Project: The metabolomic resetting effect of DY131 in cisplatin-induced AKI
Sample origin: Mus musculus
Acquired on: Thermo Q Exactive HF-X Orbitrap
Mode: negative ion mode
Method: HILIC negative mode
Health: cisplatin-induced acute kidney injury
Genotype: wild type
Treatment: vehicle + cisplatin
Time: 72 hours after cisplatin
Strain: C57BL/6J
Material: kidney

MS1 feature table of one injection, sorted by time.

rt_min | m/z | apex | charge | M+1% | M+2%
3.40 | 191.012 | 1.7e5 | - | - | -
3.40 | 109.990 | 1.5e5 | - | - | -
3.41 | 353.036 | 2.8e5 | - | - | -
3.41 | 200.092 | 2.5e5 | - | - | -
3.41 | 261.084 | 1.8e5 | - | - | -
3.41 | 214.995 | 1.7e5 | - | - | -
3.41 | 273.028 | 1.5e5 | - | - | -
3.41 | 84.008 | 1.3e5 | - | - | -
3.41 | 164.996 | 8.5e4 | - | - | -
3.41 | 78.958 | 6.8e4 | - | - | -
3.43 | 328.126 | 1.6e5 | - | - | -
3.43 | 147.029 | 1.4e5 | - | - | -
3.44 | 124.006 | 2.6e5 | - | - | -
3.44 | 857.587 | 2.1e5 | 1 | 59 | -
3.46 | 74.023 | 2.0e5 | - | - | -
3.47 | 894.631 | 2.7e5 | - | - | -
3.47 | 374.176 | 1.9e5 | - | - | -
3.47 | 764.557 | 1.9e5 | - | - | -
3.47 | 735.522 | 1.6e5 | 1 | 49 | -
3.47 | 197.092 | 1.2e5 | - | - | -
3.47 | 173.008 | 1.2e5 | - | - | -
3.47 | 137.034 | 1.1e5 | - | - | -
3.47 | 100.028 | 9.9e4 | - | - | -
3.47 | 213.016 | 9.0e4 | - | - | -
3.47 | 803.589 | 8.9e4 | - | - | -
3.47 | 237.061 | 5.8e4 | - | - | -
3.47 | 235.973 | 4.6e4 | - | - | -
3.49 | 800.590 | 2.3e5 | 1 | 44 | -
3.49 | 685.528 | 1.8e5 | 1 | 38 | -
3.49 | 798.575 | 1.2e5 | - | - | -
3.49 | 309.170 | 8.3e4 | - | - | -
3.50 | 153.018 | 1.9e5 | - | - | -
3.50 | 105.018 | 4.5e4 | - | - | -
3.50 | 83.013 | 3.8e4 | - | - | -
3.52 | 248.096 | 1.5e5 | - | - | -
3.52 | 85.028 | 1.2e5 | - | - | -
3.52 | 918.614 | 1.0e5 | - | - | -
3.52 | 71.013 | 3.4e4 | - | - | -
3.53 | 141.489 | 1.8e5 | - | - | -
3.53 | 552.308 | 1.0e5 | - | - | -
3.53 | 180.027 | 8.8e4 | - | - | -
3.53 | 475.263 | 4.6e4 | - | - | -
3.55 | 199.037 | 2.3e5 | - | - | -
3.55 | 528.310 | 1.2e5 | - | - | -
3.55 | 256.013 | 9.4e4 | - | - | -
3.55 | 96.959 | 8.9e4 | - | - | -
3.55 | 206.154 | 5.6e4 | - | - | -
3.55 | 80.964 | 3.2e4 | - | - | -
3.57 | 262.093 | 1.5e5 | - | - | -
3.57 | 290.069 | 9.8e4 | - | - | -
3.57 | 145.013 | 4.0e4 | - | - | -
3.58 | 506.325 | 1.5e5 | - | - | -
3.58 | 538.351 | 1.3e5 | - | - | -
3.58 | 266.139 | 8.5e4 | - | - | -
3.58 | 273.007 | 7.6e4 | - | - | -
3.60 | 504.310 | 2.1e5 | - | - | -
3.60 | 188.092 | 2.0e5 | - | - | -
3.60 | 148.039 | 6.4e4 | - | - | -
3.60 | 254.139 | 5.5e4 | - | - | -
3.60 | 241.072 | 3.4e4 | - | - | -
3.61 | 224.165 | 2.7e5 | - | - | -
3.61 | 267.992 | 1.9e5 | - | - | -
3.61 | 469.099 | 1.2e5 | - | - | -
3.61 | 236.105 | 2.7e4 | - | - | -
3.63 | 151.060 | 1.2e5 | - | - | -
3.63 | 855.502 | 1.0e5 | - | - | -
3.63 | 303.233 | 7.9e4 | - | - | -
3.63 | 154.050 | 3.5e4 | - | - | -
3.64 | 460.282 | 2.8e5 | - | - | -
3.64 | 244.082 | 1.4e5 | - | - | -
3.64 | 257.114 | 1.3e5 | - | - | -
3.64 | 74.023 | 1.3e5 | - | - | -
3.64 | 298.070 | 8.5e4 | - | - | -
3.66 | 781.503 | 1.5e5 | - | - | -
3.66 | 832.513 | 1.2e5 | - | - | -
3.66 | 293.175 | 5.4e4 | - | - | -
3.67 | 283.264 | 1.6e5 | - | - | -
3.67 | 621.387 | 1.6e5 | - | - | -
3.67 | 461.248 | 1.4e5 | 2 | 39 | -
3.67 | 147.065 | 7.4e4 | - | - | -
3.69 | 506.325 | 2.6e5 | - | - | -
3.69 | 476.278 | 1.8e5 | - | - | -
3.69 | 923.505 | 4.9e4 | - | - | -
3.69 | 289.002 | 4.1e4 | - | - | -
3.69 | 326.197 | 3.8e4 | - | - | -
3.70 | 568.361 | 2.2e5 | - | - | -
3.70 | 177.990 | 1.6e5 | - | - | -
3.70 | 807.501 | 1.3e5 | - | - | -
3.70 | 242.139 | 1.1e5 | - | - | -
3.70 | 462.255 | 9.0e4 | - | - | -
3.72 | 788.544 | 2.6e5 | - | - | -
3.72 | 530.301 | 2.4e5 | - | - | -
3.72 | 557.320 | 2.1e5 | - | - | -
3.72 | 537.330 | 1.7e5 | - | - | -
3.72 | 325.089 | 1.5e5 | - | - | -
3.72 | 243.134 | 1.1e5 | - | - | -
3.72 | 297.243 | 9.8e4 | - | - | -
3.72 | 95.024 | 9.7e4 | - | - | -
3.72 | 409.235 | 7.6e4 | - | - | -
3.72 | 179.037 | 4.7e4 | - | - | -
3.73 | 138.055 | 2.5e5 | - | - | -
3.73 | 146.027 | 2.0e5 | - | - | -
3.73 | 758.497 | 1.6e5 | - | - | -
3.73 | 152.034 | 8.7e4 | - | - | -
3.73 | 103.980 | 7.4e4 | - | - | -
3.73 | 233.079 | 4.8e4 | - | - | -
3.75 | 760.511 | 1.1e5 | - | - | -
3.75 | 197.056 | 9.7e4 | - | - | -
3.75 | 73.028 | 4.8e4 | - | - | -
3.75 | 183.077 | 4.7e4 | - | - | -
3.76 | 303.232 | 2.3e4 | - | - | -
3.78 | 157.122 | 1.3e5 | - | - | -
3.78 | 271.227 | 9.4e4 | - | - | -
3.78 | 170.081 | 2.7e4 | - | - | -
3.79 | 202.107 | 2.5e5 | - | - | -
3.79 | 84.044 | 1.6e5 | - | - | -
3.79 | 189.112 | 1.1e5 | - | - | -
3.79 | 132.867 | 1.0e5 | - | - | -
3.79 | 180.027 | 7.8e4 | - | - | -
3.79 | 223.798 | 6.1e4 | - | - | -
3.79 | 225.018 | 3.7e4 | - | - | -
3.79 | 221.066 | 3.7e4 | - | - | -
3.81 | 297.152 | 2.6e4 | - | - | -
3.82 | 156.990 | 1.2e5 | - | - | -
3.82 | 114.001 | 9.8e4 | - | - | -
3.82 | 240.036 | 3.2e4 | - | - | -
3.82 | 228.993 | 2.4e4 | - | - | -
3.84 | 146.965 | 1.1e5 | - | - | -
3.84 | 228.123 | 3.6e4 | - | - | -
3.84 | 226.012 | 2.9e4 | - | - | -
3.84 | 165.055 | 2.4e4 | - | - | -
3.85 | 248.095 | 1.3e5 | - | - | -
3.85 | 80.964 | 2.2e4 | - | - | -
3.87 | 254.015 | 9.2e4 | - | - | -
3.87 | 203.022 | 5.4e4 | - | - | -
3.90 | 214.021 | 2.2e5 | - | - | -
3.90 | 74.023 | 9.9e4 | - | - | -
3.90 | 88.039 | 7.5e4 | - | - | -
3.92 | 108.019 | 2.8e5 | - | - | -
3.92 | 159.029 | 2.7e5 | - | - | -
3.92 | 138.018 | 1.3e5 | - | - | -
3.92 | 204.029 | 8.1e4 | - | - | -
3.93 | 557.136 | 2.4e5 | - | - | -
3.93 | 186.112 | 1.7e5 | - | - | -
3.93 | 191.978 | 1.1e5 | - | - | -
3.93 | 122.023 | 9.8e4 | - | - | -
3.93 | 573.109 | 9.7e4 | - | - | -
3.93 | 148.039 | 9.5e4 | - | - | -
3.93 | 199.071 | 7.1e4 | - | - | -
3.93 | 173.985 | 7.0e4 | - | - | -
3.93 | 191.019 | 3.9e4 | - | - | -
3.93 | 105.018 | 3.1e4 | - | - | -
3.95 | 131.993 | 2.4e5 | - | - | -
3.95 | 92.024 | 2.0e5 | - | - | -
3.95 | 105.978 | 1.4e5 | - | - | -
3.95 | 169.061 | 1.4e5 | - | - | -
3.95 | 128.034 | 1.3e5 | - | - | -
3.95 | 114.018 | 1.2e5 | - | - | -
3.95 | 149.968 | 1.1e5 | - | - | -
3.95 | 126.030 | 9.7e4 | - | - | -
3.95 | 425.062 | 9.2e4 | - | - | -
3.95 | 130.086 | 8.9e4 | - | - | -
3.95 | 196.001 | 8.5e4 | - | - | -
3.95 | 205.064 | 5.8e4 | - | - | -
3.96 | 171.102 | 1.4e5 | - | - | -
3.96 | 349.077 | 1.2e5 | - | - | -
3.96 | 124.039 | 9.1e4 | - | - | -
3.99 | 308.098 | 2.7e5 | - | - | -
4.01 | 352.051 | 8.8e4 | - | - | -
4.02 | 107.049 | 1.7e5 | - | - | -
4.02 | 291.057 | 1.2e5 | - | - | -
4.04 | 171.026 | 1.1e5 | - | - | -
4.04 | 327.181 | 4.9e4 | - | - | -
4.07 | 200.092 | 1.1e5 | - | - | -
4.07 | 140.009 | 7.7e4 | - | - | -
4.10 | 283.082 | 1.5e5 | - | - | -
4.10 | 131.070 | 1.1e5 | - | - | -
4.10 | 126.030 | 5.6e4 | - | - | -
4.10 | 93.033 | 4.3e4 | - | - | -
4.10 | 177.039 | 3.8e4 | - | - | -
4.10 | 298.070 | 3.0e4 | - | - | -
4.10 | 71.013 | 2.9e4 | - | - | -
4.11 | 214.107 | 1.5e5 | - | - | -
4.11 | 193.071 | 9.6e4 | - | - | -
4.11 | 148.039 | 5.7e4 | - | - | -
4.11 | 83.024 | 2.1e4 | - | - | -
4.13 | 145.049 | 1.6e5 | - | - | -
4.13 | 325.089 | 8.3e4 | - | - | -
4.13 | 227.201 | 2.3e4 | - | - | -
4.14 | 144.011 | 2.7e5 | - | - | -
4.14 | 614.403 | 1.5e5 | - | - | -
4.14 | 253.217 | 4.9e4 | - | - | -
4.14 | 232.028 | 4.6e4 | - | - | -
4.16 | 99.007 | 2.2e5 | - | - | -
4.16 | 164.034 | 2.9e4 | - | - | -
4.18 | 211.082 | 4.0e4 | - | - | -
4.18 | 468.103 | 3.4e4 | - | - | -
4.19 | 218.121 | 2.0e5 | - | - | -
4.19 | 133.015 | 9.2e4 | - | - | -
4.19 | 197.042 | 5.9e4 | - | - | -
